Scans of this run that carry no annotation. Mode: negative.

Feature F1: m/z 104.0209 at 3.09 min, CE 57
Major (> 20 %) | 91.604 55.491

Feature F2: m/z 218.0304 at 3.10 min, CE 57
Major (> 20 %) | 218.031 110.025 172.042
Moderate (5–20 %) | 76.987 54.930

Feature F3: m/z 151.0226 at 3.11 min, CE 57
Major (> 20 %) | 131.014 105.017 79.957 66.964

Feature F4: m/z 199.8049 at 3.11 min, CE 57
Major (> 20 %) | 162.839 164.836 156.029 199.805
Moderate (5–20 %) | 58.977 154.032 96.026 122.042 59.014 185.784 112.022 95.046
Minor (≤ 5 %) | 52.024

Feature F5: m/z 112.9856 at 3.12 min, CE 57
Major (> 20 %) | 68.996

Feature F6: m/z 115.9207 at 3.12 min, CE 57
Major (> 20 %) | 115.921 99.926

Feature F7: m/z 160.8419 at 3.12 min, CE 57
Major (> 20 %) | 160.842 116.928
Moderate (5–20 %) | 99.926 142.925

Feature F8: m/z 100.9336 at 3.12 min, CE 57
Major (> 20 %) | 100.934
Moderate (5–20 %) | 87.921

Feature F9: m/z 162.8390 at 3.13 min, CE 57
Major (> 20 %) | 162.839 118.992
Moderate (5–20 %) | 92.996 142.993
Minor (≤ 5 %) | 144.054 65.080

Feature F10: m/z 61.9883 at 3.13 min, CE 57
Major (> 20 %) | 61.988

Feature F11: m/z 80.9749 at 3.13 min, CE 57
Major (> 20 %) | 73.196 75.441

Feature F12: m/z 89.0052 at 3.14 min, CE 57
Major (> 20 %) | 50.473

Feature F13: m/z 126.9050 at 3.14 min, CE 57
Major (> 20 %) | 126.905
Minor (≤ 5 %) | 88.961 111.231

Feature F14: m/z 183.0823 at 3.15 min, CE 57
Major (> 20 %) | 183.082 139.092
Moderate (5–20 %) | 68.996
Minor (≤ 5 %) | 112.985

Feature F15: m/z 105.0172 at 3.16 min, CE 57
Major (> 20 %) | 62.116 99.472 90.121 75.306 57.230 58.388 76.990 56.941

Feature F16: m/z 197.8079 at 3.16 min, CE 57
Major (> 20 %) | 162.839 197.808 160.842

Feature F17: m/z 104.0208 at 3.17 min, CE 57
Major (> 20 %) | 94.587 74.646 90.832 57.226 90.911 65.984

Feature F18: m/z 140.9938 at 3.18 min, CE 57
Major (> 20 %) | 56.876 98.465 136.298 98.000

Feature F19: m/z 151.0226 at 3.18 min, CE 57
Major (> 20 %) | 131.014 79.957 105.017 104.913 52.954

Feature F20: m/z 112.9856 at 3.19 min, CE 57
Major (> 20 %) | 68.996

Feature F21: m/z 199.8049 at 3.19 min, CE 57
Major (> 20 %) | 199.805 164.836 162.839 156.030
Moderate (5–20 %) | 58.977
Minor (≤ 5 %) | 96.027 83.990 142.064

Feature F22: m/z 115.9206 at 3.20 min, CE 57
Major (> 20 %) | 115.921 99.926

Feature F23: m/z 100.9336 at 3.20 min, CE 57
Major (> 20 %) | 100.933 86.318 53.122 89.468 62.773 52.534 90.664
Moderate (5–20 %) | 77.693

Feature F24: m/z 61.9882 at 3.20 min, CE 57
Major (> 20 %) | 61.988

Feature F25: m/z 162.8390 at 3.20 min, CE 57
Major (> 20 %) | 162.839 118.993
Moderate (5–20 %) | 92.996 142.993
Minor (≤ 5 %) | 118.926 127.870

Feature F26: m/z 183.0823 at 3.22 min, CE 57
Major (> 20 %) | 183.082 139.092
Moderate (5–20 %) | 112.985 68.996

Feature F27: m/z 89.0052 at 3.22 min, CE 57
Major (> 20 %) | 73.510 66.043 86.061 50.269

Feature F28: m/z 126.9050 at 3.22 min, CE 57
Major (> 20 %) | 126.905
Minor (≤ 5 %) | 97.932

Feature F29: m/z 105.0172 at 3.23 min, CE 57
Major (> 20 %) | 52.331 58.931 86.420 96.538 66.391 88.260

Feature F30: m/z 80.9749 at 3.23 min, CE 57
Major (> 20 %) | 59.931 57.951 59.867 77.041 50.300

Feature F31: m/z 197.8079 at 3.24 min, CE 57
Major (> 20 %) | 162.839 197.808 160.842

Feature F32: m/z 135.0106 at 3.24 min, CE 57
Major (> 20 %) | 99.926

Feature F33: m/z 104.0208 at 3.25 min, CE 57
Major (> 20 %) | 86.513 82.885 67.425

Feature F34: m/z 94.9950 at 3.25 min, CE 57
Major (> 20 %) | 94.995 64.411 75.280
Moderate (5–20 %) | 72.929

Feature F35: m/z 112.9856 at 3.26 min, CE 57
Major (> 20 %) | 68.996

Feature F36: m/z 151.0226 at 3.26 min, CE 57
Major (> 20 %) | 131.014 79.957 104.910 133.514

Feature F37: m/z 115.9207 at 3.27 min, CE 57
Major (> 20 %) | 115.921 99.926

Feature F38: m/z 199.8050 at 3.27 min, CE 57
Major (> 20 %) | 162.839 164.836 199.805 156.030
Minor (≤ 5 %) | 58.977

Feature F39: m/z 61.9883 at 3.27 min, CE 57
Major (> 20 %) | 61.988

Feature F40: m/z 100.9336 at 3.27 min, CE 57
Major (> 20 %) | 100.934 68.849 54.281 50.316 63.211 89.461

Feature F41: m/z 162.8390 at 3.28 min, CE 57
Major (> 20 %) | 162.839
Moderate (5–20 %) | 118.993 92.996 142.992

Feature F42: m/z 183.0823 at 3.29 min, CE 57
Major (> 20 %) | 183.082 139.092
Moderate (5–20 %) | 68.996 112.986 94.917 116.995
Minor (≤ 5 %) | 59.001

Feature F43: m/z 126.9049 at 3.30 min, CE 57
Major (> 20 %) | 126.905
Minor (≤ 5 %) | 94.118

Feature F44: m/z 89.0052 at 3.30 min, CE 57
Major (> 20 %) | 87.009

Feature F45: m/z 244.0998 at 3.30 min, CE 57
Major (> 20 %) | 244.100 172.078 99.926
Moderate (5–20 %) | 226.088 173.962 200.110 71.014
Minor (≤ 5 %) | 115.920

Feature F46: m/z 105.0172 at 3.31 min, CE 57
Major (> 20 %) | 98.807 75.018 102.866 78.126 96.446 75.489 59.788

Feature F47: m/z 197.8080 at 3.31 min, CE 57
Major (> 20 %) | 162.839 197.808 160.842

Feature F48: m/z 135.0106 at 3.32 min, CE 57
Major (> 20 %) | 60.707 64.017 95.589 98.561 60.267 66.177 59.367

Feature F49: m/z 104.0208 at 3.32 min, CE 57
Major (> 20 %) | 85.219 89.008 81.832

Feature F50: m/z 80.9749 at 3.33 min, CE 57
Major (> 20 %) | 60.352 67.380 52.800 50.175

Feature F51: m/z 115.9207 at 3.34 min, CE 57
Major (> 20 %) | 115.921 99.926

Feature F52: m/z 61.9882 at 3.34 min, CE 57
Major (> 20 %) | 61.988

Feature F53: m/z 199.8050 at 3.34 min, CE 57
Major (> 20 %) | 162.839 199.805 164.836
Moderate (5–20 %) | 156.030

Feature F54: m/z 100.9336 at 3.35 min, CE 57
Major (> 20 %) | 100.934
Moderate (5–20 %) | 68.967 57.894 59.079

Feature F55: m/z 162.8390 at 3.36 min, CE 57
Major (> 20 %) | 162.839 118.992
Moderate (5–20 %) | 92.996
Minor (≤ 5 %) | 118.926 142.992 83.987 89.967 99.926

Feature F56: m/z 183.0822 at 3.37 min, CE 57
Major (> 20 %) | 139.092 183.082 68.996 112.986 139.078
Moderate (5–20 %) | 116.996 94.917 61.939

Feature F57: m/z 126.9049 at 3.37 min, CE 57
Major (> 20 %) | 126.905
Minor (≤ 5 %) | 75.804 51.911

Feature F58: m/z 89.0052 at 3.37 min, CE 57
Major (> 20 %) | 71.014 87.009 59.014 61.922

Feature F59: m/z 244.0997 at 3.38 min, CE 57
Major (> 20 %) | 99.926 244.100 172.079
Moderate (5–20 %) | 173.962 115.921
Minor (≤ 5 %) | 71.014

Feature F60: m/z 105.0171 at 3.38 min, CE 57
Major (> 20 %) | 75.803 55.455 71.656 89.155

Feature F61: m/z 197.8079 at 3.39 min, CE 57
Major (> 20 %) | 162.839 197.808 160.842

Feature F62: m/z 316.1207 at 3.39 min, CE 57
Major (> 20 %) | 226.089 89.024
Moderate (5–20 %) | 316.121 172.078

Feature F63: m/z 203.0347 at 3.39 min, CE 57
Major (> 20 %) | 203.035
Moderate (5–20 %) | 115.020 157.015 87.007
Minor (≤ 5 %) | 116.996 129.021 152.904 132.991 63.032

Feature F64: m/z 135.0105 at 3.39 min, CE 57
Major (> 20 %) | 115.021 99.926

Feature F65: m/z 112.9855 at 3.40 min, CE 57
Major (> 20 %) | 68.996
Minor (≤ 5 %) | 112.985

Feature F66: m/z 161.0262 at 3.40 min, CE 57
Major (> 20 %) | 115.021 116.928
Moderate (5–20 %) | 99.926 142.925

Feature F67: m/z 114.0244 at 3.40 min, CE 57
Major (> 20 %) | 114.024
Moderate (5–20 %) | 68.996 69.999 97.931

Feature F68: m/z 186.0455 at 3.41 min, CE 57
Major (> 20 %) | 186.045 114.024 115.021
Minor (≤ 5 %) | 71.014

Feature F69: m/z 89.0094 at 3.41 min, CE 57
Major (> 20 %) | 71.014 87.009
Moderate (5–20 %) | 72.993

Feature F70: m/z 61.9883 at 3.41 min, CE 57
Major (> 20 %) | 61.988

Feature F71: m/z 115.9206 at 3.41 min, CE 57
Major (> 20 %) | 115.921 99.926
Moderate (5–20 %) | 98.025

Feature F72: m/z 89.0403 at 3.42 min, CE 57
Major (> 20 %) | 71.014 87.009
Moderate (5–20 %) | 80.031

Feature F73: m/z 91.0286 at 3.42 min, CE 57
Major (> 20 %) | 91.029
Moderate (5–20 %) | 73.453 63.708

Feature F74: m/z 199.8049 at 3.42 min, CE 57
Major (> 20 %) | 162.839 164.836 199.805
Moderate (5–20 %) | 99.926

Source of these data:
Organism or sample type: Homo sapiens
Acquired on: Thermo Q Exactive HF hybrid Orbitrap
Study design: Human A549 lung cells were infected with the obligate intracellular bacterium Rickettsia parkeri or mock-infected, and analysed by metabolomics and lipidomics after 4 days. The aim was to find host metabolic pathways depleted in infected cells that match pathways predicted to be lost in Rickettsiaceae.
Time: 4 days
Strain: A549
Treatment: mock infection (DMEM only)
Material: A549 cells
Sample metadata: genotype: Human
Dataset: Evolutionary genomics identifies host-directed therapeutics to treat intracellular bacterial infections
